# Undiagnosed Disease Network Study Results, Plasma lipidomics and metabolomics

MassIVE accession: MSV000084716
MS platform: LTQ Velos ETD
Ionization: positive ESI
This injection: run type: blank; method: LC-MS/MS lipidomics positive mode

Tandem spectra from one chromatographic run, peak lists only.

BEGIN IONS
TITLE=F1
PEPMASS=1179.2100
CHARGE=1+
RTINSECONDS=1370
968.178 121
1040.165 79
1042.156 444
1056.163 242
1072.225 134
1130.230 999
1143.791 504
1144.400 796
1146.175 202
1162.357 162
END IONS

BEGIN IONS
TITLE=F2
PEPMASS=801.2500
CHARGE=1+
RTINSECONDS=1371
595.317 420
613.497 636
671.319 484
742.893 394
743.767 524
765.606 696
782.829 884
783.817 999
784.816 660
786.805 422
END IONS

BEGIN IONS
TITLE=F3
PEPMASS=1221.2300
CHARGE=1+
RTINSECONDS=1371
503.276 664
853.388 999
1001.886 528
1116.024 526
1131.088 448
1133.106 466
1144.286 469
1179.018 486
1203.295 801
1205.455 751
END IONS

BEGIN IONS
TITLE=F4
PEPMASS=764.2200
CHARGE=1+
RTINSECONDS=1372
149.045 993
151.042 616
223.081 571
283.049 999
301.059 822
343.017 603
344.016 481
345.014 546
361.027 570
419.032 551
END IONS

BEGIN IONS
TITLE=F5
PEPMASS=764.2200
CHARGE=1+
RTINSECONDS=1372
283.074 664
284.033 336
285.085 483
431.121 344
433.147 471
505.184 349
506.259 511
507.176 999
508.254 629
509.202 588
END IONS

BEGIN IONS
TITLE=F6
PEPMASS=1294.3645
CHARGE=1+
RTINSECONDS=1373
355.076 300
356.249 200
371.273 137
429.190 328
430.130 144
445.249 131
503.280 131
1244.067 183
1258.941 346
1260.366 999
END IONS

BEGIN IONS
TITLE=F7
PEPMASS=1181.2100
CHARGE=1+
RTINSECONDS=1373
970.268 93
1043.606 176
1044.306 262
1074.138 116
1131.184 111
1132.197 552
1145.509 301
1146.301 999
1148.332 141
1164.281 165
END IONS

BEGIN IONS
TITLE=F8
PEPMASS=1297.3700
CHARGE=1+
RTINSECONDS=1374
355.138 141
356.164 217
429.120 128
430.102 131
431.145 114
503.438 97
577.214 81
1261.019 271
1261.729 214
1262.370 999
END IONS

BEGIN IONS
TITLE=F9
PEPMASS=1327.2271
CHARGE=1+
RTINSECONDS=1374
1101.255 152
1115.170 182
1189.002 999
1203.221 194
1205.334 428
1220.058 278
1221.288 932
1276.200 138
1277.291 909
1293.388 472
END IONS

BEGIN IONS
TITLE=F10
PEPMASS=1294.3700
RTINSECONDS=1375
325.052 154
355.233 579
429.132 549
503.228 332
577.313 125
1190.581 138
1250.771 112
1258.731 602
1259.496 999
1276.076 153
END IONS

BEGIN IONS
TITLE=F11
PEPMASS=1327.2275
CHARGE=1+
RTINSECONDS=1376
1114.019 197
1186.999 153
1188.158 879
1202.412 314
1204.111 128
1219.510 443
1220.255 740
1275.458 171
1276.173 999
1292.148 635
END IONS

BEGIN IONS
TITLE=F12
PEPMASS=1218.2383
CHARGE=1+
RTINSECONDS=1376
565.682 114
654.365 193
962.803 141
968.194 143
1027.037 185
1056.221 460
1130.344 999
1157.887 297
1171.786 148
1200.232 211
END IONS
